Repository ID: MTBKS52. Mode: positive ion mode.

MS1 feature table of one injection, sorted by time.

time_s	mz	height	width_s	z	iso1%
894	526.523	1.6e1	5	-	-
894	149.034	9.1e0	4	-	-
894	115.970	2.9e1	7	-	-
894	532.488	1.9e1	13	-	-
894	113.966	1.0e1	3	-	-
895	524.511	2.2e1	4	-	-
895	576.556	2.0e1	10	-	-
895	534.518	2.0e1	6	-	-
895	636.633	1.9e1	4	-	-
895	504.441	1.1e1	5	-	-
895	549.530	1.0e1	4	-	-
895	568.568	1.5e1	4	-	-
895	619.608	1.1e1	7	-	-
895	639.672	8.1e0	5	-	-
896	543.208	2.8e1	5	-	-
896	494.476	2.3e1	4	-	-
896	596.629	1.2e1	5	-	-
896	182.967	5.2e1	8	-	-
896	270.104	2.1e1	4	-	-
896	492.457	1.8e1	6	-	-
897	314.281	3.4e1	7	-	-
897	534.502	2.6e1	5	-	-
897	546.517	2.0e1	5	-	-
897	470.478	1.3e1	5	-	-
897	540.551	1.3e1	4	-	-
897	553.549	9.1e0	5	-	-
897	564.544	2.2e1	6	-	-
897	548.513	2.1e1	4	-	-
897	610.628	1.6e1	16	-	-
897	641.144	1.5e1	6	-	-
897	591.561	1.3e1	6	-	-
898	115.967	3.4e1	7	-	-
898	145.960	2.8e1	8	-	-
898	641.131	2.1e1	6	-	-
898	241.893	1.8e1	4	-	-
898	302.988	2.7e1	4	-	-
898	590.550	2.0e1	4	-	-
898	624.646	1.8e1	3	-	-
898	468.462	1.3e1	5	-	-
898	125.975	1.1e1	5	-	-
898	417.237	1.1e1	3	-	-
898	101.965	9.8e0	6	-	-
899	354.344	6.0e1	5	-	-
899	560.531	1.9e1	3	-	-
899	542.209	1.7e1	7	-	-
899	676.690	1.5e1	4	-	-
899	618.593	1.3e1	5	-	-
899	246.886	1.2e1	5	-	-
899	468.297	1.1e1	4	-	-
899	284.916	3.6e1	6	-	-
899	336.334	2.9e1	7	-	-
899	563.530	1.3e1	3	-	-
899	637.613	1.2e1	5	-	-
900	538.530	2.5e1	8	1	48
900	552.555	2.3e1	7	-	-
900	562.540	2.2e1	8	-	-
900	144.989	3.9e1	6	-	-
900	508.493	2.7e1	9	-	-
900	608.614	2.3e1	10	-	-
900	117.964	1.9e1	6	-	-
900	506.269	1.5e1	3	-	-
901	541.217	5.2e1	4	-	-
901	467.285	3.3e1	6	-	-
901	558.517	1.0e1	6	-	-
901	640.636	1.0e1	5	-	-
901	286.914	2.1e1	4	-	-
901	146.983	2.0e1	5	-	-
901	224.998	1.0e1	6	-	-
902	165.995	3.5e1	10	-	-
902	506.471	2.4e1	9	-	-
902	498.506	1.6e1	7	-	-
902	779.459	1.0e1	4	-	-
902	186.986	4.8e1	5	-	-
902	115.970	4.6e1	8	-	-
902	534.513	3.6e1	3	-	-
902	580.227	1.4e1	4	-	-
902	637.303	1.1e1	4	-	-
902	422.368	8.1e0	5	-	-
903	145.958	4.1e1	6	-	-
903	144.985	3.9e1	10	-	-
903	592.581	2.4e1	9	-	-
903	311.260	1.4e1	4	-	-
903	149.024	1.0e1	4	-	-
903	282.284	5.1e1	5	-	-
903	648.646	2.2e1	4	-	-
904	520.487	2.7e1	9	-	-
904	137.971	2.0e1	5	-	-
904	113.966	1.7e1	11	-	-
904	578.568	2.9e1	5	-	-
904	520.497	2.4e1	5	-	-
904	453.790	2.2e1	4	-	-
905	541.202	5.7e1	7	-	-
905	291.273	2.6e1	4	-	-
905	524.512	2.3e1	3	-	-
905	591.575	1.9e1	4	-	-
905	646.635	2.7e1	6	1	48
905	100.963	1.8e1	4	-	-
905	486.299	9.6e0	7	-	-
906	594.593	2.6e1	8	-	-
906	618.600	2.2e1	6	-	-
